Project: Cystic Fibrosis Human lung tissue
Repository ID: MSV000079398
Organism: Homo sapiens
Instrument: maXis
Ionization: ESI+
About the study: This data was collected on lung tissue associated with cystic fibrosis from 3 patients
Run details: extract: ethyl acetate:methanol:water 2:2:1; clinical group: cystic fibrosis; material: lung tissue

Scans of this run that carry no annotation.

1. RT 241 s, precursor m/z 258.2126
m/z (Th) | RA
98.099 | 5
99.101 | 5
100.111 | 5
249.208 | 8
258.213 | 100

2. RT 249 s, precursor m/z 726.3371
m/z (Th) | RA
129.102 | 36
130.101 | 8
226.117 | 26
227.120 | 11
240.133 | 19
244.123 | 11
294.178 | 10
295.183 | 6
344.128 | 17
415.165 | 10
516.207 | 9
544.205 | 12
545.207 | 5
657.270 | 8
726.337 | 100

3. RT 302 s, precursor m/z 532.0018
m/z (Th) | RA
115.049 | 9
143.057 | 3
143.082 | 100
144.088 | 6
160.041 | 31
274.116 | 3
302.113 | 15
359.138 | 11
376.096 | 6
518.171 | 34
519.176 | 4

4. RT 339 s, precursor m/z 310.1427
m/z (Th) | RA
115.053 | 2
117.067 | 2
118.074 | 2
148.112 | 27
149.116 | 4
310.141 | 100

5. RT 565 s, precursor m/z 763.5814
m/z (Th) | RA
124.999 | 6
184.072 | 100
185.075 | 23
186.075 | 4
754.535 | 4
759.563 | 29
760.576 | 28
761.570 | 10

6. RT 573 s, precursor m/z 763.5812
m/z (Th) | RA
184.073 | 100
185.076 | 7
577.517 | 5
759.576 | 22
760.576 | 30
761.584 | 15

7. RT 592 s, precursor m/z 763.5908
m/z (Th) | RA
124.999 | 6
184.072 | 100
185.076 | 14
186.078 | 9
577.525 | 3
759.570 | 21
760.573 | 21
761.584 | 11

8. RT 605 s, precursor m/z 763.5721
m/z (Th) | RA
124.998 | 4
166.061 | 3
184.072 | 100
185.076 | 12
186.079 | 3
577.524 | 2
627.523 | 2
759.573 | 14
760.575 | 19
761.583 | 13

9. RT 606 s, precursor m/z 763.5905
m/z (Th) | RA
125.000 | 4
184.073 | 100
185.077 | 12
186.078 | 4
577.520 | 2
578.521 | 2
759.570 | 22
760.577 | 21
761.582 | 13

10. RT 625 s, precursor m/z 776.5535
m/z (Th) | RA
146.982 | 81
184.070 | 100
465.226 | 22
575.503 | 44
597.489 | 73
635.521 | 22
774.518 | 23
774.604 | 23

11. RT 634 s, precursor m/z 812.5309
m/z (Th) | RA
146.982 | 14
184.074 | 100
185.077 | 7
207.992 | 6
626.499 | 5
627.516 | 5
750.509 | 6
755.498 | 14
757.497 | 5
808.583 | 15
809.591 | 20
810.596 | 15
812.526 | 10

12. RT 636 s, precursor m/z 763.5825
m/z (Th) | RA
124.998 | 4
184.072 | 100
185.075 | 13
186.079 | 4
759.566 | 10
760.574 | 16
761.585 | 5

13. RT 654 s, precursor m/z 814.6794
m/z (Th) | RA
184.073 | 100
185.075 | 5
207.999 | 4
341.308 | 5
529.260 | 7
627.539 | 5
628.538 | 4
758.562 | 9
810.588 | 7
812.514 | 8
812.614 | 38

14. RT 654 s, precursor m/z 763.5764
m/z (Th) | RA
124.997 | 7
184.073 | 100
185.076 | 15
186.078 | 6
577.513 | 4
627.522 | 3
759.567 | 29
760.578 | 26
761.581 | 9

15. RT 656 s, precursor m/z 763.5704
m/z (Th) | RA
124.998 | 7
184.073 | 100
185.075 | 14
186.076 | 4
759.574 | 20
760.580 | 18
761.583 | 11

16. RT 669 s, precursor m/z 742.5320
m/z (Th) | RA
120.963 | 11
135.114 | 7
146.980 | 38
184.072 | 100
265.244 | 8
279.264 | 7
537.482 | 19
538.491 | 13
559.460 | 8
603.524 | 20
604.530 | 8
683.474 | 5
738.549 | 6
739.547 | 7
740.535 | 24
742.526 | 66

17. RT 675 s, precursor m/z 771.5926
m/z (Th) | RA
124.998 | 9
146.983 | 15
184.071 | 100
185.073 | 15
186.074 | 8
341.298 | 9
627.536 | 21
628.550 | 8
768.571 | 19
769.580 | 16
771.595 | 10

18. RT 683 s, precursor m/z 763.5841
m/z (Th) | RA
124.998 | 3
184.074 | 100
185.077 | 12
759.584 | 9
760.590 | 13
761.588 | 10

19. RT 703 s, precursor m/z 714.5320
m/z (Th) | RA
124.998 | 6
184.072 | 100
577.515 | 7
712.519 | 5
714.529 | 6

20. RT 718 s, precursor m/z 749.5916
m/z (Th) | RA
184.073 | 100
185.079 | 10
186.080 | 7
294.324 | 4
361.274 | 27
362.274 | 7
392.291 | 11
393.294 | 4
466.328 | 5
484.289 | 4
605.538 | 3
611.546 | 7
612.538 | 7
745.593 | 8
746.578 | 19
747.575 | 16
749.592 | 8

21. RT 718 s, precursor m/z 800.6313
m/z (Th) | RA
125.001 | 4
146.985 | 3
184.073 | 100
185.078 | 9
796.624 | 8
797.526 | 4
797.621 | 10
798.614 | 10
800.636 | 5

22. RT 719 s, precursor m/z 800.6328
m/z (Th) | RA
184.073 | 100
185.075 | 10
186.075 | 6
796.617 | 11
797.628 | 11
798.603 | 7
800.626 | 8

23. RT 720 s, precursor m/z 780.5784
m/z (Th) | RA
104.108 | 5
125.000 | 5
184.073 | 100
185.077 | 9
387.294 | 4
597.479 | 5
638.550 | 5
778.548 | 7
780.576 | 11

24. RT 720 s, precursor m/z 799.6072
m/z (Th) | RA
124.999 | 5
184.074 | 100
185.079 | 13
186.080 | 5
795.607 | 9
796.618 | 23
797.626 | 18

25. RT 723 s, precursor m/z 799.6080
m/z (Th) | RA
98.981 | 2
124.998 | 3
184.073 | 100
185.075 | 8
186.076 | 2
194.998 | 3
606.551 | 2
617.441 | 2
795.607 | 8
796.613 | 14
797.614 | 22

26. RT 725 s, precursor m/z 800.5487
m/z (Th) | RA
124.996 | 7
184.072 | 100
185.074 | 11
186.073 | 5
195.003 | 6
796.506 | 5
796.614 | 18
797.618 | 18
798.604 | 14
800.540 | 7

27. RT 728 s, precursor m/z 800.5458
m/z (Th) | RA
124.998 | 10
184.071 | 100
185.072 | 7
339.282 | 6
796.610 | 15
797.613 | 16
798.526 | 11
798.619 | 11
800.557 | 5

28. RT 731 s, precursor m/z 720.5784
m/z (Th) | RA
125.000 | 4
184.072 | 100
185.074 | 8
264.255 | 2
718.572 | 25
720.581 | 27

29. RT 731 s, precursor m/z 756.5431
m/z (Th) | RA
124.998 | 4
146.980 | 4
184.071 | 100
185.076 | 5
239.235 | 2
361.268 | 3
363.275 | 2
441.230 | 2
551.499 | 8
573.481 | 3
613.556 | 2
754.534 | 9
756.537 | 13

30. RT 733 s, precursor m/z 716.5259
m/z (Th) | RA
184.072 | 100

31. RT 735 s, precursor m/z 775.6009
m/z (Th) | RA
125.001 | 5
184.072 | 100
185.075 | 13
294.310 | 7
337.275 | 7
339.287 | 18
340.291 | 8
771.590 | 9
772.595 | 14
773.588 | 5
775.598 | 5

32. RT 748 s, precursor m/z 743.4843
m/z (Th) | RA
184.075 | 100
185.076 | 5
195.003 | 9
549.486 | 3
550.490 | 7
551.507 | 3
604.539 | 3
743.484 | 6

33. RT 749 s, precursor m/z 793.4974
m/z (Th) | RA
184.074 | 100
340.286 | 5
600.504 | 5
601.516 | 8
605.546 | 8
606.560 | 10
622.481 | 6
734.577 | 10
735.572 | 5
791.659 | 6

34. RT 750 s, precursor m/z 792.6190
m/z (Th) | RA
184.074 | 100
337.278 | 5
339.286 | 10
340.292 | 6
341.302 | 5
363.289 | 6
599.498 | 5
600.504 | 7
601.525 | 6
606.559 | 5
734.572 | 8
736.568 | 5
790.548 | 7

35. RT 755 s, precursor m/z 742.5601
m/z (Th) | RA
124.996 | 4
184.072 | 100
185.075 | 7
194.998 | 10
306.277 | 4
549.491 | 6
550.488 | 10
551.489 | 4
598.489 | 5
603.527 | 9
604.538 | 4
734.555 | 5
742.571 | 7

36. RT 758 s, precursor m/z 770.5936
m/z (Th) | RA
146.982 | 9
184.073 | 100
185.071 | 8
195.001 | 23
313.272 | 6
563.531 | 8
577.500 | 8
578.507 | 7
629.542 | 8
768.581 | 15
770.595 | 20

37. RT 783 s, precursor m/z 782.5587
m/z (Th) | RA
124.999 | 4
146.979 | 9
184.071 | 100
185.069 | 4
186.076 | 4
467.249 | 2
577.512 | 4
578.523 | 2
599.495 | 6
723.491 | 4
780.544 | 16
782.558 | 32

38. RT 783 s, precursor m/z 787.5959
m/z (Th) | RA
184.071 | 100
185.072 | 13
313.263 | 6
339.283 | 8
599.490 | 6
600.495 | 8
601.512 | 22
602.509 | 8
605.523 | 5
783.559 | 9
784.557 | 8
785.585 | 9
787.594 | 15

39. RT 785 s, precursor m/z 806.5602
m/z (Th) | RA
146.979 | 8
184.071 | 100
806.560 | 8

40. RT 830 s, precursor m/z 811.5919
m/z (Th) | RA
124.999 | 5
184.070 | 100
185.074 | 7
807.552 | 10
808.575 | 6
811.588 | 16

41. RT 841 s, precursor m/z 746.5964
m/z (Th) | RA
125.000 | 10
184.071 | 100
194.998 | 9
266.270 | 6
364.258 | 12
385.265 | 12
386.277 | 7
577.518 | 5
607.502 | 5
742.532 | 5
744.573 | 7
746.591 | 20

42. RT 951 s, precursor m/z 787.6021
m/z (Th) | RA
104.107 | 2
125.001 | 4
184.073 | 100
185.074 | 8
605.541 | 3
783.568 | 4
784.579 | 7
785.566 | 2
787.600 | 16

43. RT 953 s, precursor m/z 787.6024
m/z (Th) | RA
125.001 | 3
184.073 | 100
185.077 | 9
783.572 | 7
784.573 | 3
785.591 | 2
785.634 | 2
787.604 | 16

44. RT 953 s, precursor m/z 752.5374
m/z (Th) | RA
124.997 | 5
146.979 | 8
161.130 | 4
184.073 | 100
185.076 | 3
361.277 | 7
387.288 | 5
390.282 | 7
609.525 | 6
749.584 | 4
750.536 | 12
752.541 | 4

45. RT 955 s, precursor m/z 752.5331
m/z (Th) | RA
146.982 | 5
184.073 | 100
203.182 | 4
361.274 | 11
362.279 | 4
390.277 | 7
609.512 | 6
610.516 | 6
750.543 | 14

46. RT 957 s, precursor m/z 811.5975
m/z (Th) | RA
124.998 | 3
184.071 | 100
185.073 | 9
207.999 | 3
756.554 | 3
807.567 | 13
808.573 | 13
809.563 | 5
811.596 | 20

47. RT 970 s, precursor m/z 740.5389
m/z (Th) | RA
121.105 | 6
124.999 | 4
184.073 | 100
185.079 | 6
186.077 | 6
601.522 | 8
602.532 | 5
736.581 | 11
737.581 | 6
738.513 | 4

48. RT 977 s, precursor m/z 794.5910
m/z (Th) | RA
146.987 | 11
184.071 | 100
185.075 | 11
607.556 | 6
782.567 | 15
783.554 | 6
790.580 | 7
792.573 | 19
794.595 | 20

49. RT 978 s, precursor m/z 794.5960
m/z (Th) | RA
146.985 | 7
184.072 | 100
185.076 | 7
194.999 | 5
339.280 | 5
341.306 | 5
603.538 | 10
605.538 | 5
606.563 | 5
607.554 | 4
621.480 | 4
622.470 | 5
734.567 | 5
782.559 | 10
783.573 | 7
790.571 | 5
791.580 | 4
792.582 | 14

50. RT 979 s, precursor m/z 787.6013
m/z (Th) | RA
124.999 | 4
184.073 | 100
185.075 | 12
186.077 | 4
783.571 | 20
784.573 | 15
785.577 | 4
787.602 | 10

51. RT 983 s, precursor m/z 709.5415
m/z (Th) | RA
124.998 | 5
184.072 | 100
185.076 | 10
706.534 | 35
707.537 | 22

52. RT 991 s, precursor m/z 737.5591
m/z (Th) | RA
124.996 | 3
184.070 | 100
185.073 | 14
186.073 | 3
733.541 | 9
734.557 | 34
735.559 | 23
737.549 | 2

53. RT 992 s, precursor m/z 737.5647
m/z (Th) | RA
124.998 | 4
166.060 | 2
184.071 | 100
185.073 | 11
186.075 | 3
733.547 | 14
734.556 | 44
735.558 | 31
737.564 | 3

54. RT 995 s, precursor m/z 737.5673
m/z (Th) | RA
124.999 | 5
184.071 | 100
185.073 | 17
186.075 | 5
733.546 | 8
734.557 | 26
735.562 | 22

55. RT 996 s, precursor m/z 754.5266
m/z (Th) | RA
119.080 | 7
124.996 | 9
146.980 | 33
184.071 | 100
361.271 | 7
549.485 | 10
550.496 | 9
551.495 | 6
611.525 | 18
612.527 | 5
613.527 | 5
728.513 | 7
751.551 | 5
752.546 | 5
754.529 | 37

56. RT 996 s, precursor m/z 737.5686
m/z (Th) | RA
125.000 | 6
184.071 | 100
185.073 | 14
186.076 | 7
733.547 | 11
734.556 | 29
735.562 | 21
737.575 | 2

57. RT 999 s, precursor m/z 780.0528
m/z (Th) | RA
184.074 | 100
185.076 | 4

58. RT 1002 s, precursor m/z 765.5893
m/z (Th) | RA
184.073 | 100
185.076 | 10
186.077 | 5
577.511 | 4
627.534 | 9
706.541 | 5
707.512 | 7
761.578 | 14
762.606 | 25
763.600 | 10

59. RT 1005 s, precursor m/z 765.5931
m/z (Th) | RA
124.996 | 5
146.985 | 5
184.074 | 100
185.078 | 11
186.077 | 7
577.507 | 11
627.536 | 7
628.538 | 6
754.527 | 5
761.587 | 17
762.596 | 26
763.594 | 5

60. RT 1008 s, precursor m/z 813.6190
m/z (Th) | RA
125.000 | 4
184.074 | 100
185.076 | 12
186.081 | 4
208.000 | 6
606.560 | 3
627.539 | 6
628.531 | 5
629.551 | 4
631.560 | 3
809.587 | 21
810.596 | 16
811.600 | 10
811.671 | 6
813.624 | 6
